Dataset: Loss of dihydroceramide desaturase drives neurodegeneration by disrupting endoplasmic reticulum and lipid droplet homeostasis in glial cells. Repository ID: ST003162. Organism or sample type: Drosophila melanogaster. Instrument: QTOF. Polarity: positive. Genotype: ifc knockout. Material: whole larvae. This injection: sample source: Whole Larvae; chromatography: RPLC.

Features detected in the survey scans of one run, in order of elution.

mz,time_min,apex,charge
105.000,1.59,1.2e3,-
233.098,1.60,6.9e3,-
138.091,1.60,5.4e3,-
266.236,1.60,4.5e3,2
158.960,1.60,3.5e3,-
261.127,1.60,3.4e3,-
416.228,1.60,3.2e3,1
441.788,1.60,2.7e3,-
198.953,1.60,2.5e3,-
679.415,1.60,2.2e3,-
412.197,1.60,1.9e3,-
380.256,1.60,1.7e3,-
438.210,1.60,1.7e3,-
321.147,1.60,1.7e3,-
150.076,1.60,1.6e3,-
229.101,1.60,1.5e3,-
281.094,1.60,1.4e3,-
460.140,1.61,8.0e3,1
210.112,1.61,6.1e3,1
444.166,1.61,5.0e3,1
304.212,1.61,4.1e3,-
332.243,1.61,3.8e3,-
194.117,1.61,3.5e3,-
343.130,1.61,3.2e3,-
103.955,1.61,2.3e3,-
85.078,1.61,2.2e3,-
882.568,1.61,2.2e3,1
229.084,1.61,2.1e3,-
454.184,1.61,2.1e3,-
81.069,1.61,1.8e3,-
144.046,1.61,1.4e3,-
274.162,1.61,1.4e3,-
549.400,1.61,1.3e3,-
299.094,1.61,1.3e3,-
531.463,1.62,4.8e3,1
191.129,1.62,2.3e3,-
286.203,1.62,1.9e3,-
283.094,1.62,1.5e3,-
139.096,1.62,1.4e3,-
139.050,1.62,1.3e3,-
259.149,1.62,1.3e3,-
227.175,1.62,1.3e3,-
450.153,1.62,1.3e3,-
233.149,1.62,1.2e3,-
232.103,1.62,8.5e3,-
112.086,1.62,8.4e3,-
288.217,1.62,6.4e3,-
232.141,1.62,5.1e3,-
60.081,1.62,4.7e3,-
57.033,1.62,3.6e3,-
213.110,1.62,3.5e3,-
204.066,1.62,3.5e3,-
210.169,1.62,2.9e3,-
331.205,1.62,2.3e3,-
151.115,1.62,1.9e3,-
135.100,1.62,1.9e3,-
334.214,1.62,1.7e3,1
174.136,1.62,1.6e3,-
425.213,1.62,1.6e3,-
207.123,1.62,1.4e3,-
215.673,1.62,1.3e3,-
96.066,1.62,1.3e3,-
115.077,1.63,4.7e3,-
441.189,1.63,3.4e3,-
88.076,1.63,2.8e3,-
290.269,1.63,1.3e3,-
353.143,1.65,1.3e3,-
88.085,1.66,2.7e3,-
98.058,1.66,2.5e3,-
77.036,1.66,1.7e3,-
123.085,1.66,1.4e3,-
129.099,1.66,1.3e3,-
333.245,1.66,1.3e3,-
299.190,1.67,3.1e3,-
388.304,1.67,1.8e3,-
231.158,1.67,2.0e3,-
124.040,1.67,1.9e3,-
195.123,1.67,1.7e3,-
146.117,1.67,1.7e3,-
210.112,1.67,1.2e3,-
232.164,1.68,6.3e3,-
242.125,1.68,5.5e3,-
218.134,1.68,3.1e3,-
138.064,1.68,2.1e3,-
185.077,1.68,2.0e3,-
103.039,1.68,1.6e3,-
147.113,1.69,8.1e3,-
249.170,1.69,3.2e3,-
271.151,1.69,3.2e3,-
136.075,1.69,2.8e3,-
124.087,1.69,2.6e3,-
287.129,1.69,1.9e3,-
163.116,1.70,4.3e3,-
174.160,1.70,4.0e3,-
239.114,1.70,3.9e3,-
106.086,1.70,3.2e3,-
302.232,1.70,2.2e3,-
262.048,1.70,2.2e3,-
1149.117,1.70,1.4e3,2
82.052,1.71,7.2e3,-
